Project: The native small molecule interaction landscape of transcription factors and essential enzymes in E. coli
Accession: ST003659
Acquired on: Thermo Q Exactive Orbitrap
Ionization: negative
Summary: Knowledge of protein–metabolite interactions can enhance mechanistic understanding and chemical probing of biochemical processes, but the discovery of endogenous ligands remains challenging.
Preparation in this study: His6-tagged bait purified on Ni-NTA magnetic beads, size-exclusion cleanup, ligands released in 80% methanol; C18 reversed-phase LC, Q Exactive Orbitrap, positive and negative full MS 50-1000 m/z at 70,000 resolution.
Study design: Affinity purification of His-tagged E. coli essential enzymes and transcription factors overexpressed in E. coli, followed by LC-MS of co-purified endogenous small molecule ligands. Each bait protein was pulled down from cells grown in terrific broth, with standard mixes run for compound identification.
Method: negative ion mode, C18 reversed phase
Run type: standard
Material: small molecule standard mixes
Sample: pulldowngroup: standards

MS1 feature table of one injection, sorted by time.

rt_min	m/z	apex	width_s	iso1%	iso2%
2.65	161.077	2.1e4	12	-	-
2.65	620.806	2.1e4	33	-	-
2.65	255.029	1.8e4	24	-	-
2.65	225.937	1.8e4	101	-	-
2.65	218.031	1.5e4	9	-	-
2.65	243.909	1.4e4	14	-	-
2.65	236.940	1.2e4	12	-	-
2.65	291.906	1.2e4	18	-	-
2.65	179.070	1.0e4	7	-	-
2.67	279.036	1.1e5	5	-	-
2.67	267.018	7.1e4	5	-	-
2.67	396.976	6.8e4	4	-	-
2.67	281.034	5.6e4	4	-	-
2.67	352.883	4.9e4	39	-	-
2.67	243.066	4.7e4	16	-	-
2.67	423.120	4.6e4	24	-	-
2.67	572.782	3.9e4	33	-	-
2.67	408.993	3.9e4	4	-	-
2.67	178.932	3.3e4	39	-	-
2.67	420.940	2.8e4	14	-	-
2.67	355.129	2.8e4	4	-	-
2.67	648.800	2.0e4	34	-	-
2.67	424.161	1.8e4	6	-	-
2.67	444.821	1.8e4	34	-	-
2.67	400.826	1.7e4	19	-	-
2.67	150.947	1.1e4	10	-	-
2.67	182.945	1.1e4	6	-	-
2.67	363.906	1.1e4	11	-	-
2.69	290.982	8.8e4	8	-	-
2.69	534.819	5.9e4	41	-	-
2.69	280.896	4.9e4	42	-	-
2.69	167.070	2.9e4	17	-	-
2.69	540.810	2.6e4	38	-	-
2.69	246.962	2.4e4	83	-	-
2.69	392.945	2.2e4	7	-	-
2.69	286.897	2.1e4	11	-	-
2.69	325.048	1.8e4	14	-	-
2.69	197.060	1.4e4	6	-	-
2.69	289.895	1.2e4	4	-	-
2.69	252.073	1.1e4	8	-	-
2.69	161.979	1.0e4	6	-	-
2.69	240.910	9.5e3	6	-	-
2.69	266.089	9.4e3	7	-	-
2.70	317.103	4.0e4	11	-	-
2.70	394.876	3.1e4	39	-	-
2.70	214.909	2.5e4	63	-	-
2.70	262.987	2.4e4	11	-	-
2.70	358.873	1.9e4	23	-	-
2.70	269.025	1.9e4	20	-	-
2.70	548.797	1.7e4	35	-	-
2.70	654.720	1.6e4	24	-	-
2.70	428.845	1.5e4	28	-	-
2.70	204.123	1.3e4	4	-	-
2.70	348.924	1.2e4	11	-	-
2.70	246.881	1.1e4	9	-	-
2.70	346.926	1.0e4	13	-	-
2.72	396.873	2.7e4	40	-	-
2.72	556.805	2.3e4	40	-	-
2.72	524.833	2.3e4	34	-	-
2.72	426.847	2.1e4	93	-	-
2.72	189.018	1.9e4	52	-	-
2.72	482.840	1.8e4	37	-	-
2.72	476.812	1.8e4	20	-	-
2.72	494.805	1.3e4	12	-	-
2.72	526.777	1.2e4	18	-	-
2.72	478.808	1.1e4	10	-	-
2.72	387.868	1.1e4	11	-	-
2.74	378.882	1.2e5	82	-	-
2.74	230.082	1.1e5	6	14	-
2.74	222.924	5.3e4	108	-	-
2.74	238.895	3.6e4	40	-	-
2.74	301.035	1.8e4	25	-	-
2.74	289.129	1.8e4	24	-	-
2.74	250.913	1.7e4	36	-	-
2.74	275.150	1.6e4	20	-	-
2.74	259.155	1.6e4	9	-	-
2.74	287.045	1.5e4	19	-	-
2.74	172.039	1.3e4	5	-	-
2.74	287.150	1.3e4	17	-	-
2.74	198.939	1.3e4	20	-	-
2.74	150.953	1.3e4	23	-	-
2.74	382.874	1.3e4	6	-	-
2.74	383.092	1.1e4	4	-	-
2.76	279.087	3.0e4	10	-	-
2.76	614.794	1.2e4	10	-	-
2.78	183.102	7.0e4	12	-	-
2.78	157.086	5.1e4	43	-	-
2.78	377.077	2.3e4	4	-	-
2.78	282.892	2.1e4	34	-	-
2.78	355.103	1.4e4	15	-	-
2.78	243.033	1.3e4	8	-	-
2.79	439.104	3.2e4	10	-	-
2.79	313.061	2.3e4	9	-	-
2.79	316.912	1.1e4	7	-	-
2.81	182.988	9.9e4	45	-	-
2.81	301.108	2.0e4	4	-	-
2.81	214.063	1.3e4	10	-	-
2.81	415.846	1.2e4	13	-	-
2.81	257.910	1.1e4	19	-	-
2.83	412.971	8.1e4	5	-	-
2.83	257.068	7.4e4	4	-	-
2.83	242.082	4.3e4	8	-	-
2.83	259.119	4.0e4	27	-	-
2.83	407.880	2.8e4	42	-	-
2.83	197.081	2.0e4	19	-	-
2.83	366.098	1.8e4	19	-	-
2.83	286.084	1.7e4	57	-	-
2.83	297.134	1.2e4	18	-	-
2.85	470.820	9.7e4	43	-	-
2.85	349.093	4.0e4	10	-	-
2.85	212.108	3.5e4	20	-	-
2.85	159.102	2.3e4	47	-	-
2.85	256.098	2.2e4	21	-	-
2.85	189.066	2.2e4	20	-	-
2.85	508.819	1.8e4	26	-	-
2.85	401.182	1.0e4	12	-	-
2.87	333.062	1.3e5	8	17	-
2.87	319.082	7.6e4	17	16	-
2.87	283.097	7.0e4	7	-	-
2.87	315.051	6.4e4	10	-	-
2.87	231.114	5.6e4	4	-	-
2.87	173.081	3.5e4	13	-	-
2.87	286.108	3.2e4	8	-	-
2.87	361.104	2.5e4	13	-	-
2.87	311.132	2.1e4	12	-	-
2.87	622.747	1.9e4	35	-	-
2.87	570.767	1.9e4	33	-	-
2.87	622.801	1.6e4	31	-	-
2.87	343.105	1.6e4	12	-	-
2.87	488.021	1.3e4	8	-	-
2.89	174.055	4.4e4	7	-	-
2.89	558.779	2.0e4	37	-	-
2.89	287.113	1.3e4	8	-	-
2.90	261.124	1.0e5	4	-	-
2.90	249.077	8.8e4	14	-	-
2.90	435.130	7.6e4	5	-	-
2.90	323.113	3.6e4	10	-	-
2.90	300.099	3.1e4	52	-	-
2.90	213.113	3.1e4	30	-	-
2.90	351.990	1.9e4	16	-	-
2.90	360.870	1.6e4	31	-	-
2.90	240.950	1.2e4	14	-	-
2.92	273.134	7.2e4	18	-	-
2.92	522.800	6.3e4	41	-	-
2.92	210.958	4.8e4	119	-	-
2.92	255.055	3.4e4	13	-	-
2.92	175.039	2.8e4	13	-	-
2.92	474.849	2.4e4	41	-	-
2.92	294.911	2.4e4	41	-	-
2.92	291.110	2.3e4	10	-	-
2.92	214.948	1.9e4	40	-	-
2.92	431.018	1.8e4	10	-	-
2.92	494.858	1.5e4	27	-	-
2.92	312.904	1.3e4	22	-	-
2.94	238.954	1.2e5	71	-	-
2.94	170.832	1.0e5	99	-	-
2.94	168.835	5.6e4	109	-	-
2.94	510.835	3.7e4	41	-	-
2.94	235.061	3.0e4	20	-	-
2.94	456.840	2.5e4	43	-	-
2.94	471.820	2.4e4	36	-	-
2.94	174.828	2.3e4	58	-	-
2.94	273.077	2.0e4	49	-	-
2.94	412.865	2.0e4	40	-	-
2.94	373.867	1.8e4	36	-	-
2.94	288.064	1.8e4	10	-	-
2.94	586.799	1.8e4	32	-	-
2.94	236.991	1.5e4	19	-	-
2.94	263.098	1.3e4	22	-	-
2.96	536.834	8.2e4	64	-	-
2.96	636.781	5.9e4	42	-	-
2.96	664.777	3.8e4	44	-	-
2.96	401.055	3.6e4	7	-	-
2.96	229.108	3.1e4	51	-	-
2.96	472.851	3.0e4	44	-	-
2.96	271.063	2.1e4	16	-	-
2.96	425.847	2.1e4	37	-	-
2.96	161.947	1.9e4	52	-	-
2.96	608.787	1.9e4	38	-	-
2.96	366.897	1.9e4	39	-	-
2.96	554.827	1.8e4	36	-	-
2.96	153.091	1.8e4	8	-	-
2.96	279.066	1.7e4	5	-	-
2.96	553.830	1.6e4	34	-	-
2.96	270.874	1.5e4	20	-	-
2.96	325.048	1.5e4	11	-	-
2.96	349.129	1.4e4	17	-	-
2.96	284.925	1.4e4	25	-	-
2.96	419.192	1.3e4	14	-	-
2.96	311.150	1.3e4	12	-	-
2.96	370.919	1.2e4	14	-	-
2.97	266.890	9.7e4	49	-	-
2.97	258.906	6.5e4	66	-	-
2.97	487.306	5.6e4	6	-	-
2.97	215.034	4.2e4	7	-	-
2.97	497.334	4.0e4	6	-	-
2.97	328.898	2.5e4	44	-	-
2.97	626.759	2.3e4	25	-	-
2.97	370.849	2.2e4	36	-	-
2.97	275.056	1.9e4	9	-	-
2.97	610.781	1.9e4	35	-	-
2.97	281.975	1.9e4	26	-	-
2.97	307.082	1.8e4	10	-	-
2.97	270.883	1.7e4	41	-	-
2.97	460.792	1.6e4	25	-	-
2.97	376.919	1.6e4	70	-	-
2.97	393.897	1.5e4	35	-	-
2.97	199.133	1.5e4	29	-	-
2.97	316.877	1.4e4	9	-	-
2.97	318.872	1.4e4	36	-	-
2.97	488.831	1.4e4	29	-	-
2.97	766.739	1.4e4	29	-	-
2.97	204.966	1.3e4	15	-	-
2.99	256.910	9.4e4	163	-	-
2.99	280.912	6.8e4	88	-	-
2.99	440.843	6.1e4	46	-	-
2.99	398.914	5.5e4	24	-	-
2.99	154.946	5.0e4	195	-	-
2.99	329.103	4.8e4	7	-	-
2.99	268.957	3.5e4	26	-	-
2.99	407.192	3.2e4	16	-	-
2.99	233.045	2.7e4	19	-	-
2.99	458.818	2.2e4	36	-	-
2.99	234.981	1.9e4	22	-	-
2.99	602.806	1.7e4	28	-	-
2.99	227.092	1.7e4	63	-	-
2.99	169.437	1.7e4	40	-	-
2.99	486.793	1.6e4	37	-	-
2.99	556.867	1.6e4	14	-	-
2.99	158.060	1.6e4	5	-	-
2.99	654.754	1.5e4	7	-	-
2.99	392.842	1.5e4	28	-	-
2.99	331.140	1.3e4	17	-	-
2.99	448.887	1.2e4	14	-	-
3.01	199.050	8.6e4	12	-	-
3.01	217.061	8.3e4	14	-	-
3.01	261.099	7.7e4	4	-	-
3.01	327.087	5.0e4	4	-	-
3.01	343.036	4.9e4	4	-	-
3.01	216.077	4.3e4	4	-	-
3.01	260.092	3.9e4	4	-	-
3.01	261.134	3.6e4	5	-	-
3.01	201.054	3.1e4	5	-	-
3.01	167.051	2.9e4	15	-	-
3.01	484.836	2.8e4	60	-	-
3.01	496.802	2.6e4	30	-	-
3.01	296.092	2.5e4	6	-	-
3.01	400.840	2.3e4	42	-	-
3.01	301.014	2.2e4	11	-	-
3.01	522.853	2.0e4	39	-	-
3.01	355.158	1.5e4	9	-	-
3.01	637.782	1.4e4	15	-	-
3.01	436.867	1.3e4	5	-	-
3.01	357.155	1.2e4	10	-	-
3.03	167.049	3.7e4	24	-	-
3.03	454.843	3.6e4	43	-	-
3.03	430.816	2.3e4	43	-	-
3.03	388.864	1.9e4	34	-	-
3.03	574.777	1.8e4	25	-	-
3.03	426.864	1.3e4	39	-	-
3.05	198.040	1.2e5	5	-	-
3.05	313.148	7.3e4	11	16	-
3.05	424.868	5.8e4	64	-	-
3.05	285.134	5.4e4	10	-	-
3.05	304.096	5.1e4	4	-	-
3.05	526.829	3.9e4	39	-	-
3.05	241.050	3.9e4	10	-	-
3.05	343.093	3.4e4	23	-	-
3.05	253.144	3.1e4	10	-	-
3.05	282.907	2.3e4	54	-	-
3.05	585.886	2.2e4	5	-	-
3.05	454.821	1.8e4	37	-	-
3.05	684.730	1.7e4	26	-	-
3.05	599.902	1.7e4	5	-	-
3.05	666.795	1.6e4	36	-	-
3.05	227.071	1.6e4	7	-	-
3.05	400.884	1.4e4	10	-	-
3.06	317.067	2.8e4	13	-	-
3.06	344.906	2.7e4	42	-	-
3.06	270.114	2.5e4	6	-	-
3.06	394.892	2.2e4	64	-	-
3.06	305.104	2.2e4	4	-	-
3.06	324.939	2.1e4	43	-	-
3.06	348.884	2.0e4	40	-	-
3.06	632.818	1.8e4	36	-	-
3.06	524.795	1.7e4	31	-	-
3.08	325.148	6.1e4	11	-	-
3.08	431.113	4.8e4	6	-	-
3.08	432.844	4.2e4	19	-	-
3.08	240.124	3.3e4	6	-	-
3.08	260.129	3.0e4	4	-	-
3.08	396.848	2.7e4	63	-	-
3.08	209.961	2.6e4	135	-	-
3.08	456.821	2.5e4	31	-	-
3.08	174.894	2.0e4	61	-	-
3.08	343.140	1.9e4	26	-	-
3.08	270.926	1.8e4	36	-	-
3.08	478.842	1.7e4	34	-	-
3.08	364.865	1.5e4	34	-	-
3.08	328.859	1.5e4	30	-	-
3.10	457.819	3.5e4	57	-	-
3.10	455.833	2.5e4	29	-	-
3.10	279.918	2.3e4	44	-	-
3.10	295.889	1.9e4	41	-	-
3.10	252.979	1.8e4	20	-	-
3.10	317.197	1.6e4	5	-	-
3.10	472.817	1.4e4	6	-	-
3.10	301.129	1.2e4	5	-	-
3.12	426.909	1.2e5	28	-	-
3.12	428.820	5.1e4	64	-	-
3.12	282.972	3.7e4	26	-	-
3.12	638.778	2.0e4	38	-	-
3.12	569.808	1.9e4	43	-	-
3.12	408.108	1.9e4	16	-	-
3.12	538.809	1.7e4	12	-	-
3.12	404.914	1.7e4	36	-	-
3.12	371.207	1.7e4	6	-	-
3.12	409.876	1.6e4	36	-	-
3.12	315.922	1.6e4	19	-	-
3.12	225.149	1.5e4	39	-	-
3.12	352.898	1.5e4	30	-	-
3.12	460.914	1.2e4	9	-	-
3.13	551.156	6.2e4	10	32	-
3.13	211.097	4.9e4	12	-	-
3.13	315.087	4.8e4	20	-	-
3.13	410.932	3.9e4	29	-	-
3.13	335.077	2.7e4	21	-	-
3.13	614.794	1.9e4	20	-	-
3.13	179.070	1.8e4	17	-	-
3.13	570.803	1.5e4	24	-	-
3.13	650.818	1.5e4	9	-	-
3.13	300.895	1.4e4	13	-	-
3.15	166.935	3.7e4	27	-	-
3.15	255.123	3.5e4	37	-	-
3.15	297.134	3.1e4	14	-	-
3.15	488.881	3.1e4	10	-	-
3.15	574.811	2.4e4	18	-	-
3.15	448.865	2.0e4	34	-	-
3.15	452.845	2.0e4	31	-	-
3.15	358.889	1.5e4	35	-	-
3.15	330.839	1.4e4	13	-	-
3.17	271.050	1.3e5	32	-	-
3.17	217.050	6.1e4	5	-	-
3.17	271.921	5.7e4	4	-	-
3.17	453.119	4.3e4	4	-	-
3.17	378.098	3.6e4	5	-	-
3.17	409.140	3.4e4	4	-	-
3.17	435.130	2.9e4	4	-	-
3.17	455.135	1.8e4	10	-	-
3.17	357.109	1.7e4	18	-	-
3.19	340.082	1.3e5	4	-	-
3.19	231.041	2.1e4	15	-	-
3.19	320.887	1.9e4	45	-	-
3.19	436.888	1.7e4	11	-	-
3.21	287.056	1.1e5	10	-	-
3.21	424.035	6.4e4	5	-	-
3.21	188.034	3.7e4	5	-	-
3.21	255.055	3.5e4	7	-	-
3.21	280.098	1.8e4	7	-	-
3.21	283.119	1.5e4	26	-	-
3.21	357.156	1.3e4	5	-	-
3.22	241.073	7.8e4	5	-	-
3.22	301.061	5.9e4	10	-	-
3.22	355.104	2.3e4	19	-	-
3.22	185.081	2.3e4	56	-	-
3.22	349.119	1.8e4	4	-	-
3.22	272.054	1.6e4	13	-	-
3.24	461.061	1.3e5	5	28	-
3.24	257.139	1.2e5	14	-	-
3.24	167.070	9.3e4	5	-	-
3.24	606.996	8.0e4	5	-	-
3.24	383.058	7.2e4	5	-	-
3.24	523.044	6.7e4	5	-	-
3.24	611.217	6.7e4	4	-	-
3.24	152.047	6.4e4	5	-	-
3.24	431.129	6.4e4	5	-	-
3.24	239.071	5.5e4	4	-	-
3.24	426.986	5.5e4	5	-	-
3.24	308.093	5.3e4	4	-	-
3.24	203.107	5.2e4	5	-	-
3.24	333.101	4.7e4	5	-	-
3.24	363.054	4.6e4	5	-	-
3.24	467.010	3.9e4	4	-	-
3.24	351.074	3.7e4	4	-	-
3.24	277.050	3.4e4	4	-	-
3.24	580.997	3.4e4	4	-	-
3.24	161.096	3.1e4	5	-	-
3.24	414.121	3.1e4	10	-	-
3.24	319.048	2.8e4	4	-	-
3.24	385.055	2.0e4	4	-	-
3.24	257.071	1.7e4	8	-	-
3.26	579.086	1.1e5	5	-	-
3.26	415.069	1.1e5	5	-	-
3.26	337.052	9.0e4	5	-	-
3.26	173.117	7.0e4	7	-	-
3.26	449.128	6.8e4	6	-	-
3.26	377.109	5.8e4	5	-	-
3.26	245.118	4.5e4	5	-	-
3.26	241.108	4.4e4	59	-	-
3.26	449.044	3.4e4	4	-	-
